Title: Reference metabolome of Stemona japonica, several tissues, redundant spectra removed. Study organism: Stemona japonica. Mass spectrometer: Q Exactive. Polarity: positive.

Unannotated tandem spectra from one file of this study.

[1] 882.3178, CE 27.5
418.222, int 100; 320.186, int 7; 344.186, int 5; 303.050, int 5

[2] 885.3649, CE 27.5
418.222, int 100; 450.249, int 21; 320.186, int 9; 344.186, int 8; 436.233, int 7; 432.238, int 6; 246.149, int 5; 236.165, int 5

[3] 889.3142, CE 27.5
641.261, int 100; 456.155, int 33; 438.145, int 26; 476.182, int 25; 609.234, int 19; 488.182, int 19; 623.250, int 19; 889.305, int 13; 398.187, int 11; 166.090, int 11; 249.102, int 10; 412.165, int 8; 277.097, int 8; 368.140, int 8

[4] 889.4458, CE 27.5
440.204, int 100; 472.231, int 71; 396.215, int 15; 428.240, int 5

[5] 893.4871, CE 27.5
723.392, int 100; 893.486, int 23; 413.178, int 13; 551.282, int 9; 67.054, int 6; 541.226, int 5; 109.102, int 5; 724.396, int 4; 85.028, int 4

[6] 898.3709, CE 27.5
175.112, int 100; 133.065, int 14; 157.101, int 13; 284.098, int 9; 119.049, int 5; 91.055, int 4

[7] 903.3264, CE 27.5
463.158, int 100; 175.112, int 11; 289.054, int 7; 419.168, int 7; 257.102, int 5; 157.101, int 4

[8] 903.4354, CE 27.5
903.435, int 100; 762.371, int 2; 418.408, int 1; 685.521, int 1; 337.345, int 1; 354.936, int 1; 883.620, int 1; 79.054, int 1

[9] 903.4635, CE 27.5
516.259, int 100; 260.165, int 20; 204.138, int 18; 278.175, int 10; 232.170, int 7; 162.128, int 5; 265.071, int 5

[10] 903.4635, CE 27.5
516.259, int 100; 265.071, int 14; 278.175, int 12; 250.180, int 9; 204.138, int 6; 140.107, int 5; 903.470, int 5; 388.211, int 4; 498.251, int 4

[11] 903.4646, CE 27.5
516.259, int 100; 204.138, int 20; 260.165, int 19; 278.175, int 11; 265.070, int 7; 162.128, int 7; 232.170, int 7

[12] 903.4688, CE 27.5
903.474, int 100; 885.467, int 1; 283.155, int 1; 85.029, int 1; 81.071, int 1; 647.240, int 1; 497.313, int 1; 67.055, int 1; 73.029, int 1; 97.029, int 1; 69.034, int 1; 79.055, int 1; 95.087, int 1; 347.103, int 1

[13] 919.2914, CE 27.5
273.080, int 100; 98.976, int 65; 435.133, int 43; 291.090, int 32; 116.986, int 25; 479.127, int 25; 315.090, int 18; 333.101, int 17; 393.122, int 14; 175.112, int 9; 287.095, int 7; 495.154, int 7; 134.997, int 5; 158.997, int 5

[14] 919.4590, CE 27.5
532.254, int 100; 204.138, int 19; 260.165, int 14; 162.128, int 8; 278.175, int 8; 232.170, int 7

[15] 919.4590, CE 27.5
532.254, int 100; 204.138, int 19; 260.165, int 14; 162.128, int 8; 278.175, int 8; 232.170, int 7

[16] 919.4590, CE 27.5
532.254, int 100; 204.138, int 19; 260.165, int 14; 162.128, int 8; 278.175, int 8; 232.170, int 7

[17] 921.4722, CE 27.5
472.230, int 100; 440.204, int 56; 396.214, int 10; 428.240, int 6

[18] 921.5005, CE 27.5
831.471, int 100; 921.504, int 19; 575.232, int 11; 659.361, int 7; 413.178, int 7; 109.102, int 7; 67.055, int 6; 497.309, int 4; 85.029, int 4; 405.136, int 4; 229.144, int 4; 97.029, int 4

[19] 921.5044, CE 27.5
831.471, int 100; 921.491, int 20; 575.231, int 11; 413.178, int 9; 659.361, int 7; 497.308, int 5; 85.028, int 5; 405.137, int 5; 669.418, int 4

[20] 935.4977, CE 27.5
935.498, int 100; 831.472, int 1; 693.335, int 1; 885.451, int 1; 598.618, int 1; 647.227, int 1

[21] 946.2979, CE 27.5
207.065, int 100; 175.039, int 47; 119.049, int 30; 147.044, int 26; 91.055, int 18; 163.039, int 10

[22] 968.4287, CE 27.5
418.222, int 100; 320.186, int 7; 344.186, int 5

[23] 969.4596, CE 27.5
404.207, int 100; 566.260, int 15

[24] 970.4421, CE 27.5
418.222, int 100; 320.186, int 8; 344.186, int 5; 419.226, int 4

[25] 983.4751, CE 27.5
418.222, int 100; 566.259, int 39; 404.207, int 17; 320.186, int 7; 344.186, int 5

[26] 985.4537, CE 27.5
420.201, int 100; 566.259, int 17; 404.206, int 5

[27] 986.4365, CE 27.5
418.222, int 100; 320.185, int 6

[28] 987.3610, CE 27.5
146.060, int 100; 188.071, int 30; 336.108, int 26; 160.076, int 23; 318.097, int 9; 85.029, int 5; 170.060, int 5; 308.113, int 5; 360.108, int 4; 378.119, int 4; 192.065, int 4

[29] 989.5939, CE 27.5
541.335, int 100; 471.248, int 14; 134.982, int 5

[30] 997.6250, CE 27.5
184.073, int 100; 86.097, int 26; 520.339, int 25; 125.000, int 18

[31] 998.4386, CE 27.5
418.222, int 100; 320.186, int 7; 344.185, int 5

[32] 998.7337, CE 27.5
473.347, int 100; 95.086, int 10; 81.071, int 9; 455.338, int 8; 83.086, int 7; 69.071, int 7; 399.309, int 6; 381.300, int 6; 343.286, int 5; 121.102, int 5; 109.101, int 5; 107.086, int 5; 135.117, int 4; 93.070, int 4
